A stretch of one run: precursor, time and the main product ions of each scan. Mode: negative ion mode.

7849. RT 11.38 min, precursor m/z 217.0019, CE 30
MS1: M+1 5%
Peak m/z,norm. int.
132.9802,3
156.9417,4
174.9910,100
217.0018,73

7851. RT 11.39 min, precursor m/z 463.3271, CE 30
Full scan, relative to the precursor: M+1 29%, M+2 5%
Peak m/z,norm. int.
82.0997,7
137.9532,5
174.9913,7
203.1551,8
217.0017,100
217.0382,9
251.9984,6
303.7041,6
403.3054,35

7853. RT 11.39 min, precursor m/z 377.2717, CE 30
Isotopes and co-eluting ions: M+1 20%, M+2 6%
Peak m/z,norm. int.
83.4878,22
108.7866,23
110.4790,20
199.1131,100
232.6879,24

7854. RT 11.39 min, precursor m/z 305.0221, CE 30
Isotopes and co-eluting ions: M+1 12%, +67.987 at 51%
Peak m/z,norm. int.
141.0154,100
141.0507,4

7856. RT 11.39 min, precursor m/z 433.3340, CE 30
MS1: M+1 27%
Peak m/z,norm. int.
118.9680,100
259.3483,66

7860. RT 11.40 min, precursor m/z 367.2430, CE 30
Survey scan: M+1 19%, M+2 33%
Peak m/z,norm. int.
139.8547,8
140.0628,9
174.9903,15
201.2224,9
202.9859,100
217.0023,78
267.7550,8
304.2142,8

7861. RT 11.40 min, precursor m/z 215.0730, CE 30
Peak m/z,norm. int.
93.0523,1
143.9986,2
147.0996,5
149.1157,10
154.9459,36
159.0102,1
172.9563,6
196.9923,4
215.0726,100

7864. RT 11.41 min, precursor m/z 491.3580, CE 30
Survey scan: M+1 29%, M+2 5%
Peak m/z,norm. int.
176.9874,26
210.0546,19
328.8385,22
347.9415,20
391.2347,100
409.2433,71

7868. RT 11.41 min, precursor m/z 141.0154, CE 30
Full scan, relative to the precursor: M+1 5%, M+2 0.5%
Peak m/z,norm. int.
111.2463,100
125.7165,87

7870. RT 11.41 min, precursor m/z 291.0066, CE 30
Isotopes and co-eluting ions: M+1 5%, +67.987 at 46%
Peak m/z,norm. int.
126.9997,100
141.0155,45
198.1765,4

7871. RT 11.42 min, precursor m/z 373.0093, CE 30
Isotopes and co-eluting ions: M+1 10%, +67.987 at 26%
Peak m/z,norm. int.
126.9997,100
141.0154,64
141.0519,5
209.0034,6
331.2666,11

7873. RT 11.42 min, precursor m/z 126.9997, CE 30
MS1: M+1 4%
Peak m/z,norm. int.
126.9039,100

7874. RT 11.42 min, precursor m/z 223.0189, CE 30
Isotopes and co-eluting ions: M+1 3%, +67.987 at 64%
Peak m/z,norm. int.
99.0049,4
141.0154,100
141.0504,3

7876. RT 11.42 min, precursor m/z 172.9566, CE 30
Peak m/z,norm. int.
154.9459,100
172.9565,19

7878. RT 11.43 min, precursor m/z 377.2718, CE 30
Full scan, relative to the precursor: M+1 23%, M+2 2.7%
Peak m/z,norm. int.
107.3827,65
161.2461,67
201.1601,100
237.8718,79
273.8200,76

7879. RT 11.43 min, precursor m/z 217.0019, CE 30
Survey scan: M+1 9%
Peak m/z,norm. int.
132.9806,4
156.9419,4
174.9911,100
217.0019,82

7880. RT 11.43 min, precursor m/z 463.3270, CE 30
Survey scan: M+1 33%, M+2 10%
Peak m/z,norm. int.
174.9898,9
184.1575,8
217.0020,100
299.0070,7
316.8070,6
331.2660,9
403.3049,41

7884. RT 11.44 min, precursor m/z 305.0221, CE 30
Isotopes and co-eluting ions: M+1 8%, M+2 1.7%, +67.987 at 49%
Peak m/z,norm. int.
141.0154,100
141.0502,4

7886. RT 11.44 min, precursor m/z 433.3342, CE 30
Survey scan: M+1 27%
Peak m/z,norm. int.
104.9527,100
118.9687,95
166.8009,69
203.1586,91

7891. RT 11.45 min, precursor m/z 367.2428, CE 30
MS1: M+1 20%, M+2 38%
Peak m/z,norm. int.
174.9920,12
202.9858,100
203.1546,7
217.0011,58
320.9652,10
328.9813,8

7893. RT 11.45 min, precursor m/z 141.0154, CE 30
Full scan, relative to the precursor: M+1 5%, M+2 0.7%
Peak m/z,norm. int.
80.8336,100
88.8124,91

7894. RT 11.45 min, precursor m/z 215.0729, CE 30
Peak m/z,norm. int.
93.0519,3
143.9988,2
147.0994,5
149.1153,13
154.9459,40
159.0096,2
172.9565,7
196.9934,5
215.0726,100

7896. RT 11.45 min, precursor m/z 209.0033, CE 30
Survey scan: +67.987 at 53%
Peak m/z,norm. int.
76.9685,4
84.9893,3
99.0049,3
102.9550,3
126.9997,100
141.0151,18
166.9824,4
191.0537,4

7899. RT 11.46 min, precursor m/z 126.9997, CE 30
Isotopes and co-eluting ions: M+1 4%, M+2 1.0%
Peak m/z,norm. int.
126.9038,100

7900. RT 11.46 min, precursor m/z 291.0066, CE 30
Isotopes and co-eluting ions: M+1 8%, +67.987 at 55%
Peak m/z,norm. int.
126.9997,100
127.0358,4
141.0154,47
198.1768,4
232.9237,3

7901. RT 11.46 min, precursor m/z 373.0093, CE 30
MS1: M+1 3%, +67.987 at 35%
Peak m/z,norm. int.
126.9997,100
127.0355,4
141.0154,63
209.0044,5
331.2665,12

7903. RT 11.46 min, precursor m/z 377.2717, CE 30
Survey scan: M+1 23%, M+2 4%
Peak m/z,norm. int.
78.0692,53
102.0282,66
122.8919,56
200.9662,100
249.7453,57

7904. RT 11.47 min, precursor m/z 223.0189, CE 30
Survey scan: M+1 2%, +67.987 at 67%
Peak m/z,norm. int.
99.0047,4
141.0154,100
141.0496,4

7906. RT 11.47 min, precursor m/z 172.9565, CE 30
Peak m/z,norm. int.
154.9459,100
172.9565,20

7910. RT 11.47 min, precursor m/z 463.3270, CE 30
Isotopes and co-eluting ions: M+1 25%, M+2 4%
Peak m/z,norm. int.
83.0711,7
91.0883,6
197.1385,30
197.1602,15
217.0020,100
217.0396,11
308.1438,7
331.2688,11
403.3061,30

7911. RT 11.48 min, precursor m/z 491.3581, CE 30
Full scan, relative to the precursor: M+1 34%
Peak m/z,norm. int.
221.7553,17
391.2337,100
408.0963,18
409.2440,38

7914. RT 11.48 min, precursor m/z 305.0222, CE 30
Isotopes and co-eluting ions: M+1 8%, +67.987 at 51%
Peak m/z,norm. int.
141.0154,100
141.0517,3

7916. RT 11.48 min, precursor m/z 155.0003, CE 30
Peak m/z,norm. int.
72.9915,100
73.0278,18
118.1585,4

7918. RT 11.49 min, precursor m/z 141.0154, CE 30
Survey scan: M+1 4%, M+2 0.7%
Peak m/z,norm. int.
82.9927,100
135.7325,97

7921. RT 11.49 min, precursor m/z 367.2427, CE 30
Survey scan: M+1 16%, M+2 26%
Peak m/z,norm. int.
104.8893,8
109.1334,8
174.9914,37
202.9860,100
203.0204,12
217.0017,82
314.3717,10

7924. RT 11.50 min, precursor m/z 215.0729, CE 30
Peak m/z,norm. int.
93.0521,3
142.9958,1
147.0997,6
149.1153,12
154.9459,37
172.9564,6
196.9925,4
215.0728,100

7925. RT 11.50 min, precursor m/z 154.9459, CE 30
Peak m/z,norm. int.
72.9915,35
73.0278,3
77.9827,2
95.0483,2
113.0598,2
154.9458,100

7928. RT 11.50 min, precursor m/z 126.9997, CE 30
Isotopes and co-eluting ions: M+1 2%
Peak m/z,norm. int.
92.9495,100

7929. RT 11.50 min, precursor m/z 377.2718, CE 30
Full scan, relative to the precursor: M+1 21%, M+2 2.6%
Peak m/z,norm. int.
102.9442,83
118.9227,100
181.7989,95
272.9229,96

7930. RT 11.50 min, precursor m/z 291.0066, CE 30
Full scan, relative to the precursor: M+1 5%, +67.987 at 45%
Peak m/z,norm. int.
126.9997,100
127.0365,4
141.0153,44
232.9239,5

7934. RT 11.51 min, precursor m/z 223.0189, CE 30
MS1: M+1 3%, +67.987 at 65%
Peak m/z,norm. int.
99.0047,5
141.0153,100
141.0520,3

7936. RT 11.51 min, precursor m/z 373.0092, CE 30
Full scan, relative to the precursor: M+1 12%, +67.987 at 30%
Peak m/z,norm. int.
126.9997,100
127.0361,5
141.0154,70
141.0519,5
331.2657,8

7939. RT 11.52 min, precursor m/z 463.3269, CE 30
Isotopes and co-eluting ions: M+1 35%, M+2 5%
Peak m/z,norm. int.
124.9166,8
154.9641,8
174.9922,7
217.0016,100
245.2674,6
286.2678,8
403.3060,35

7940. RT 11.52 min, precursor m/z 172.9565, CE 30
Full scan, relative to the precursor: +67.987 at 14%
Peak m/z,norm. int.
154.9458,100
172.9565,18

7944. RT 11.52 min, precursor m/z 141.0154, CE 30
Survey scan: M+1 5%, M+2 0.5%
Peak m/z,norm. int.
71.6675,91
85.9681,79
112.8865,100

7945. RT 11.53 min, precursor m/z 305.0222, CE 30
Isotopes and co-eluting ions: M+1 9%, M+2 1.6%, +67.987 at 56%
Peak m/z,norm. int.
141.0154,100
141.0497,4

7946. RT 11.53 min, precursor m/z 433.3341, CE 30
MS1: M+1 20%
Peak m/z,norm. int.
118.9677,96
140.5179,69
159.8597,78
203.1517,100

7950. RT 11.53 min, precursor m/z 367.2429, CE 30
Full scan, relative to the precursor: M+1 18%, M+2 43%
Peak m/z,norm. int.
119.9419,6
174.9922,15
202.9863,100
203.0224,7
217.0019,68

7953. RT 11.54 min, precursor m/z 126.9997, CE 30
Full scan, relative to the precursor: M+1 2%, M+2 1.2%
Peak m/z,norm. int.
72.9939,75
80.9092,84
82.0799,75
86.0289,81
86.0374,71
86.8774,79
89.1237,100
90.0058,90
98.0009,79
110.8567,79
112.1487,65
113.9066,97
114.9159,88
118.0879,80
120.1423,76

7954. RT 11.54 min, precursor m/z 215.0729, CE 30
Peak m/z,norm. int.
92.0486,1
93.0520,2
143.9986,2
147.0994,6
149.1151,10
154.9459,38
172.9568,7
196.9934,4
215.0726,100

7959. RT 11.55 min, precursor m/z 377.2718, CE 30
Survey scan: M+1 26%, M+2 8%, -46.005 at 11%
Peak m/z,norm. int.
83.0164,51
168.9252,64
200.9584,100
200.9770,60

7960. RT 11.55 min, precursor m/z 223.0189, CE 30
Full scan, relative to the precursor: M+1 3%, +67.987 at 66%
Peak m/z,norm. int.
99.0047,4
141.0154,100
141.0516,4

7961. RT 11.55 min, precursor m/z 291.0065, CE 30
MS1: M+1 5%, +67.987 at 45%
Peak m/z,norm. int.
126.9997,100
127.0356,3
141.0154,42
141.0519,3

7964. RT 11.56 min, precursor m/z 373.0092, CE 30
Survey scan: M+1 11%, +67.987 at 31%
Peak m/z,norm. int.
126.9998,100
141.0154,72
141.0523,4
198.0211,6
209.0049,3
331.2669,8

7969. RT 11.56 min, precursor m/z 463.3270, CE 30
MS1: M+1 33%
Peak m/z,norm. int.
83.9288,7
174.9900,7
202.9736,10
217.0023,100
217.0383,11
403.3061,30

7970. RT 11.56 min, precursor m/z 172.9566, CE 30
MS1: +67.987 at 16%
Peak m/z,norm. int.
154.9459,100
172.9565,20

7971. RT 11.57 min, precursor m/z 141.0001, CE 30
Peak m/z,norm. int.
93.0891,85
101.4161,91
124.5191,100

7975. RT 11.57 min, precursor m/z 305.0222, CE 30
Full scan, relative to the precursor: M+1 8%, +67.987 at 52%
Peak m/z,norm. int.
141.0154,100
141.0496,4

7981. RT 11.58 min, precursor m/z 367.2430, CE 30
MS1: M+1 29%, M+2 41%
Peak m/z,norm. int.
88.1253,8
174.9917,35
194.0811,10
202.9861,100
217.0025,72

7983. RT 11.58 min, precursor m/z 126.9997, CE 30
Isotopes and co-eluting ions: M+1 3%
Peak m/z,norm. int.
70.0574,87
102.0251,100

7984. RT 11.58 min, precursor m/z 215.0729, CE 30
Peak m/z,norm. int.
93.0523,1
142.9957,1
143.9992,1
147.0995,6
149.1154,12
154.9459,37
172.9570,6
196.9925,4
215.0728,100

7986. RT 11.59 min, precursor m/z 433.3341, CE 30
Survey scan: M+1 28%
Peak m/z,norm. int.
88.8814,45
104.9526,49
118.9677,100
166.1160,44
313.8146,47

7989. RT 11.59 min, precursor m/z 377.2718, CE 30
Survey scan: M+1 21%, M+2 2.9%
Peak m/z,norm. int.
86.6649,53
113.1124,49
113.4029,49
162.4085,47
200.9610,100
270.3896,53
337.6255,51

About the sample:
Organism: Homo sapiens
Instrument: Thermo Q Exactive Plus Orbitrap
This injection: material: jejunum lumen supernatant; time: time point 5; method: CSH, negative mode; factor: Time point 5
Study: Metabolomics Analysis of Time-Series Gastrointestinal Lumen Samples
